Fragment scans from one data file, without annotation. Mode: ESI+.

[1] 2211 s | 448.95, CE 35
439.56 999
389.42 721
433.51 706
440.33 516
341.40 361
390.33 313
434.30 296
381.13 162
367.96 154
383.39 147

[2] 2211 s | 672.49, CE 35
628.59 999
654.82 480
255.07 313
662.96 205
654.01 194
655.59 140
272.19 127
385.40 74
383.21 64
593.39 63

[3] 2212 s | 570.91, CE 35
561.57 999
553.44 876
454.39 673
496.77 558
552.53 509
255.08 500
476.69 438
314.23 390
554.51 360
439.22 255

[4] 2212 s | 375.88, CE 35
366.41 999
331.01 872
331.81 719
357.05 614
358.16 556
249.01 553
248.18 551
319.03 423
333.01 410
349.36 315

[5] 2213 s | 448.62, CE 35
439.88 999
389.29 922
439.17 855
433.88 576
390.02 460
433.24 449
341.38 429
381.12 222
408.64 212
363.24 194

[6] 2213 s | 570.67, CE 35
561.14 999
454.09 679
476.21 514
553.50 425
496.83 331
562.11 325
552.77 293
551.81 288
255.25 274
439.08 215

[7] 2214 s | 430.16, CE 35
420.39 999
421.05 227
288.13 128
412.07 73
289.26 68
385.29 46
386.36 39
185.04 30
367.12 22
286.19 22

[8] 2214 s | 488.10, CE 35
354.06 999
479.48 820
478.61 795
470.04 520
443.98 452
443.05 403
428.09 336
352.12 332
398.94 324
472.55 319

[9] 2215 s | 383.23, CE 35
354.92 999
339.13 917
275.05 894
232.82 795
373.80 795
364.99 788
356.74 657
310.97 500
319.05 498
247.00 494

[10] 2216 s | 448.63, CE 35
439.60 999
433.60 681
389.91 519
389.18 321
341.46 313
381.47 204
368.04 151
387.57 122
383.52 112
404.02 105

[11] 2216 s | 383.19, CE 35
382.87 999
354.79 892
338.86 776
365.00 752
275.00 603
373.28 538
277.08 517
337.34 442
374.10 406
232.87 393

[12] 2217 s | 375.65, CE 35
248.03 999
366.10 593
330.95 492
331.96 454
356.98 374
366.90 349
118.99 335
217.93 305
249.04 292
364.64 264

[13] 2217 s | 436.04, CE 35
426.92 999
421.11 804
417.37 799
426.25 545
420.33 480
391.98 445
345.98 439
362.86 434
391.28 400
419.22 373

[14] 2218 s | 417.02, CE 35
408.35 999
416.72 984
360.30 918
407.02 570
372.99 563
407.65 486
374.03 458
390.73 419
299.10 386
399.13 384

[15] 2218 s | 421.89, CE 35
413.01 999
353.24 31
327.89 29
272.14 24
336.81 19
171.02 13

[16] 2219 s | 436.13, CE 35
426.87 999
420.95 787
345.77 406
392.01 358
418.19 316
419.25 293
417.24 264
393.06 234
426.14 224
363.14 221

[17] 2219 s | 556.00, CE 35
538.51 999
546.78 970
440.96 895
317.32 877
204.00 791
445.37 739
537.67 464
547.51 426
491.11 233
345.22 191

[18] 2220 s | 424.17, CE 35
414.94 999
414.30 544
406.23 202
423.82 178
334.78 175
409.33 149
379.89 126
380.92 102
363.96 91
333.92 89

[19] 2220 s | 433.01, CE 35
423.86 999
415.21 226
389.11 166
417.93 158
414.48 148
175.05 130
347.75 126
388.44 113
272.09 90
360.93 59

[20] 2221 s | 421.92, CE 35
412.89 999
353.13 30
327.75 28
272.29 19
336.82 18
413.50 14
171.03 10

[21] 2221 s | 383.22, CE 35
364.94 999
382.83 910
338.96 865
374.12 824
275.12 689
354.82 654
232.91 626
340.06 535
366.13 533
292.78 492

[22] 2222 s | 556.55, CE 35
547.60 999
317.28 870
204.11 784
538.22 683
546.90 602
445.37 573
538.93 404
440.84 393
441.47 380
446.36 196

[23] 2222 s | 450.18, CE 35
440.89 999
434.71 596
364.85 278
435.51 188
431.77 107
383.10 101
390.11 79
272.09 78
409.50 63
405.87 59

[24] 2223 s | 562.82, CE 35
554.12 999
553.35 564
545.23 252
544.39 163
472.05 122
501.65 113
468.51 97
446.28 93
430.12 75
518.91 66

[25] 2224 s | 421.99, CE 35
412.80 999
353.15 32
327.73 27
272.15 21
336.91 21
171.02 12

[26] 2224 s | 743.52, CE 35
725.42 999
699.55 374
733.89 253
255.14 140
436.29 135
731.09 122
726.77 97
320.16 95
454.36 91
734.66 89

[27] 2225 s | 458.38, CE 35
448.91 999
440.21 606
450.05 498
414.08 469
385.87 439
330.29 409
446.25 388
443.01 388
414.90 287
329.59 269

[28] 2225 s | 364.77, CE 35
321.01 999
319.71 586
354.99 549
355.90 420
345.92 410
321.97 351
347.12 295
300.01 282
335.92 234
246.94 198

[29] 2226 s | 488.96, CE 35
416.67 999
354.03 966
479.52 960
471.19 734
445.10 539
470.33 538
399.09 499
480.53 496
354.96 398
443.71 389

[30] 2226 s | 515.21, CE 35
498.39 999
496.86 728
506.15 557
257.10 466
497.64 461
515.07 324
505.31 323
175.10 288
471.96 286
500.31 266

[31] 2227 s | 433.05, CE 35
423.83 999
388.84 285
415.25 243
417.94 212
406.57 140
393.46 130
389.84 105
175.14 102
362.61 92
376.46 85

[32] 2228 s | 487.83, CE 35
479.16 999
470.12 602
354.17 499
472.53 406
352.08 394
443.03 315
488.03 302
478.36 299
469.09 278
475.89 278

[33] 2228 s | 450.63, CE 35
441.08 999
435.01 822
441.96 474
435.81 404
364.91 380
407.01 155
383.08 144
432.47 132
272.15 119
365.83 114

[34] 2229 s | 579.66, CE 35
538.61 999
537.78 724
561.96 685
535.31 650
570.09 558
561.05 473
506.18 364
570.86 315
567.50 314
568.24 295

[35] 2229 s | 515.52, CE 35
498.34 999
497.24 832
506.22 767
257.21 290
440.95 268
472.06 264
471.08 258
458.17 238
470.07 221
387.92 217

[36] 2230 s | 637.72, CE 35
619.27 999
595.29 718
627.76 647
628.58 610
625.78 339
577.89 305
593.18 299
576.89 291
565.14 281
596.80 273

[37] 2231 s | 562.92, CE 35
553.79 999
554.52 257
545.24 235
472.05 124
430.02 81
544.43 77
498.54 56
519.87 48
468.91 46
447.23 44

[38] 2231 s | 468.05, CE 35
400.16 999
400.93 902
377.85 540
458.93 465
450.26 438
410.48 356
422.83 316
408.96 296
458.28 260
423.93 256

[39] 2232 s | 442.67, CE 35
433.00 999
434.02 248
403.04 159
399.09 140
380.98 128
397.81 112
427.06 112
423.89 110
424.55 109
334.95 98

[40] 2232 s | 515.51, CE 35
498.37 999
497.19 748
505.41 332
257.11 257
440.80 252
506.12 249
471.93 238
503.91 233
471.07 228
452.07 225

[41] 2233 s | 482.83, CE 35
470.87 999
353.16 740
410.65 717
392.90 664
465.16 604
474.04 494
239.91 362
482.87 356
473.33 326
464.18 311

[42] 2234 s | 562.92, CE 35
553.73 999
554.54 190
545.19 179
472.07 103
430.13 56
544.50 55
502.00 50
446.23 36
489.87 35
520.08 32

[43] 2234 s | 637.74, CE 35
619.44 999
627.93 964
595.64 695
626.06 643
573.87 637
594.00 572
596.66 569
625.10 560
620.40 531
563.97 531

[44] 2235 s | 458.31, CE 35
449.38 999
440.39 845
448.66 759
413.89 710
330.23 591
329.29 529
442.62 404
414.98 396
385.85 342
288.24 318

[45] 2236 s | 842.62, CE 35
824.50 999
798.63 602
436.11 377
535.26 317
553.38 281
825.69 247
454.23 188
571.45 130
272.32 119
255.04 105

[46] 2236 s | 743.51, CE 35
725.64 999
734.10 640
699.60 367
724.65 239
436.38 178
255.15 159
726.60 125
454.20 110
320.18 109
272.20 109

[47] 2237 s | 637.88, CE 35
628.53 999
625.35 696
595.04 689
619.83 639
596.35 509
574.33 493
619.01 386
563.54 342
629.45 325
553.54 314

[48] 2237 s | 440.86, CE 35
431.92 999
401.86 220
379.92 212
425.69 86
423.03 82
371.08 43
373.84 42
395.92 37
422.17 25
400.70 25

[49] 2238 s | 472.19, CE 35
255.16 999
454.24 700
462.90 466
272.14 437
427.75 240
254.45 182
175.04 135
459.70 130
345.04 129
455.59 123

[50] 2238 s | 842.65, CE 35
824.63 999
798.66 687
436.20 416
535.24 325
825.62 288
553.34 270
454.28 186
571.42 160
472.39 124
255.14 115

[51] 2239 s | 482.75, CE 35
470.89 999
353.20 642
410.08 631
464.20 529
392.93 514
473.79 510
473.17 492
482.66 465
465.19 453
410.82 431

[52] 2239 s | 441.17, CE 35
431.93 999
379.85 208
401.97 169
425.89 107
422.71 36
371.15 35
373.91 31
401.08 31
395.76 23
423.40 18

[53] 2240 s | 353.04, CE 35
326.79 999
308.89 911
343.81 750
280.86 638
342.74 637
352.93 593
335.12 574
347.07 451
298.98 446
282.10 427

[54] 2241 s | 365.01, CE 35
355.63 999
320.98 769
347.37 454
365.19 447
354.04 416
356.83 352
338.87 330
336.97 293
319.99 290
349.94 290

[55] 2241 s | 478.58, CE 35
469.05 999
470.00 638
460.20 585
460.96 483
452.54 462
434.93 447
419.24 414
389.08 390
406.74 323
417.32 303

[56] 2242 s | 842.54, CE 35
824.59 999
798.52 642
436.13 395
535.32 330
553.42 255
825.60 239
454.24 180
571.41 136
472.36 121
272.19 108

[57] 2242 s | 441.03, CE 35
431.80 999
379.86 270
401.90 243
432.41 234
425.75 89
423.10 77
373.92 56
371.31 47
401.06 40
395.97 37

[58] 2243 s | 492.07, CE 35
483.19 999
447.92 466
474.26 434
473.59 433
482.26 374
492.04 304
448.99 262
476.42 262
432.58 259
477.21 250

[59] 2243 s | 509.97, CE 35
501.16 999
501.87 803
492.06 696
435.89 519
500.27 493
452.82 379
493.01 368
322.11 361
465.93 356
491.22 306

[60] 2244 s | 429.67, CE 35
420.00 999
288.25 143
421.07 73
385.37 57
184.95 40
367.31 32
286.33 25
272.21 22
289.31 20

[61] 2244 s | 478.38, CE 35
469.73 999
461.42 382
464.03 369
435.00 359
434.10 338
460.77 312
466.44 299
407.75 283
478.04 282
433.28 260

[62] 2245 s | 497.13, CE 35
487.81 999
406.93 781
407.93 767
488.43 767
424.18 749
479.23 729
478.53 650
437.21 562
423.00 536
451.95 484

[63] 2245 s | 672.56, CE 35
628.43 999
654.56 450
255.26 337
655.56 287
653.85 191
662.95 137
593.32 122
663.64 110
385.40 104
598.45 101

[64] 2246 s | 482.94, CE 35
410.57 999
353.15 716
471.31 695
474.07 693
392.95 686
470.68 539
473.40 538
483.02 400
465.29 320
464.50 300

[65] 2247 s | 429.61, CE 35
420.01 999
288.13 144
421.05 68
385.36 58
185.04 43
367.17 36
272.13 24
286.23 21
289.32 15
386.29 14

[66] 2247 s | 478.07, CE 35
468.82 999
460.41 844
463.32 397
433.97 383
469.84 323
459.60 290
405.94 275
477.90 259
467.87 258
410.47 223

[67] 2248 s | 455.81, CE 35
446.57 999
411.64 638
396.98 311
440.41 307
437.30 259
391.51 223
412.27 178
396.26 177
393.97 176
388.46 141

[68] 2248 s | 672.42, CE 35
628.54 999
654.63 463
653.95 351
655.57 241
662.80 218
255.19 200
663.85 186
656.65 99
610.44 89
599.56 89

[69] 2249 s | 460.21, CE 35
450.92 999
442.07 783
416.02 671
400.54 474
345.22 443
395.94 363
443.37 358
385.93 352
460.01 335
392.73 309

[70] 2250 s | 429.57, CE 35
420.05 999
288.25 120
420.83 64
385.21 48
185.13 39
367.24 31
286.13 27
272.23 20
289.35 14
386.28 10

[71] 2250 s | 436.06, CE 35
426.74 999
427.43 78
350.59 45
418.11 39
346.02 39
353.19 31
417.11 30
300.18 28
419.51 26
392.02 26

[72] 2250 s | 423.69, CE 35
413.95 999
337.63 31
413.00 20
353.24 17
272.17 15
354.16 15
405.05 14

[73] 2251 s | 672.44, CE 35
628.47 999
655.50 341
654.64 330
653.83 320
255.17 309
627.78 219
662.90 170
610.38 161
611.80 139
604.30 128

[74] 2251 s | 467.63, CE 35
400.09 999
458.14 637
408.95 486
450.13 486
422.97 481
377.82 407
395.36 341
449.00 274
422.26 266
374.90 251

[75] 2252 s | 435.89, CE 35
426.72 999
427.50 64
417.23 55
418.10 54
267.75 45
392.96 45
374.96 38
199.07 37
392.24 34
307.03 33

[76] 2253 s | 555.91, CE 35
441.01 999
204.04 946
538.25 919
317.23 885
445.39 715
546.70 547
547.42 343
538.98 296
491.17 206
345.17 168

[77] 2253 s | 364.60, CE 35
319.86 999
320.89 881
354.96 865
346.01 662
299.58 493
355.94 330
350.21 302
272.07 256
183.00 230
322.80 226

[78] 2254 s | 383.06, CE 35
365.20 999
373.44 859
355.14 654
339.85 590
338.99 589
364.09 575
292.77 547
318.81 541
356.80 517
374.65 489

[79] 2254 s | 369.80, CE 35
242.85 999
351.18 365
369.95 332
325.94 275
363.21 275
242.22 264
359.96 261
311.02 257
325.09 239
260.86 219

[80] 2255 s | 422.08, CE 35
412.83 999
413.45 119
353.14 43
272.18 30
336.90 28
327.66 27
171.04 17

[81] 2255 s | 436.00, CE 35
426.82 999
427.63 59
418.21 29
345.91 29
272.18 27
199.05 26
350.91 24
417.19 24
353.34 22
435.93 20

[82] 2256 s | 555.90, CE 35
538.13 999
204.18 971
317.27 891
440.72 835
445.41 763
546.66 640
547.43 519
538.96 427
441.41 254
491.10 201

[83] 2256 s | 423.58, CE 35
413.90 999
337.64 23
414.93 17
272.17 15
354.24 15
273.24 15
405.02 14
355.17 13
332.82 12
353.14 11

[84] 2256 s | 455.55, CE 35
446.19 999
411.91 961
396.66 648
440.34 483
446.86 419
269.82 406
391.41 299
437.91 222
341.29 191
411.14 188

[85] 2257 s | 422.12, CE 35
413.00 999
353.15 26
272.17 20
327.77 17
336.72 12
170.97 12

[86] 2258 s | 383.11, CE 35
383.12 999
365.11 780
339.15 769
354.92 660
374.70 550
356.90 518
274.96 511
372.81 449
373.67 445
326.90 440

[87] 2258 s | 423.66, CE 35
413.97 999
405.00 27
332.79 27
414.91 20
406.05 16
379.00 14
354.28 13
423.97 11
380.83 11

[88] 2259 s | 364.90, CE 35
320.88 999
355.08 848
364.97 758
356.10 619
320.16 579
246.88 497
294.88 397
310.03 373
347.15 359
321.96 357

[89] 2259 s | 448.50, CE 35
439.21 999
389.42 420
433.36 385
439.88 220
341.30 171
409.07 149
402.98 122
386.83 103
383.30 99
430.11 96

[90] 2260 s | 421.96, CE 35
412.86 999
353.09 31
327.70 30
336.82 26
272.14 24
170.98 13

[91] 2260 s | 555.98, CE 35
441.04 999
538.65 976
204.02 881
547.57 763
546.81 678
317.22 667
445.33 434
539.61 324
544.44 290
446.29 251

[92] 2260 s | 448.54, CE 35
439.47 999
389.46 507
438.84 489
433.39 411
387.12 212
341.26 210
408.63 161
409.51 91
430.17 90
402.71 90

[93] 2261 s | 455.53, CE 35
446.38 999
411.59 573
396.72 383
269.89 238
440.12 216
391.41 153
437.31 153
393.52 115
394.49 98
412.55 91

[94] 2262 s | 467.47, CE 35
400.35 999
458.56 598
450.21 515
449.23 503
408.99 494
377.90 492
457.78 457
423.05 434
402.94 372
374.95 368

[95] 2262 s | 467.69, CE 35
400.03 999
458.06 867
408.98 815
422.86 692
377.89 657
374.85 632
458.83 618
450.23 604
403.01 483
423.95 439

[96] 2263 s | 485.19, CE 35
475.92 999
467.37 820
466.70 632
357.92 552
485.14 547
288.30 496
468.20 416
476.68 409
441.98 378
440.85 369

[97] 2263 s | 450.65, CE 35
441.45 999
435.59 304
440.70 300
434.62 216
432.15 191
323.06 150
406.89 143
405.68 130
365.39 119
322.03 118

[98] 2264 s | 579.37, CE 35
537.64 999
570.28 723
561.18 699
535.95 477
535.17 434
501.64 413
505.97 406
567.11 371
514.78 307
521.66 301

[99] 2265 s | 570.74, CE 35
561.57 999
553.25 575
558.43 462
496.63 455
552.07 294
480.85 288
454.34 279
476.70 263
526.20 238
562.47 214

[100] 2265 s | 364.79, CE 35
320.81 999
355.54 824
364.92 613
347.12 513
319.58 484
246.95 386
303.84 374
346.20 369
354.73 344
349.99 314
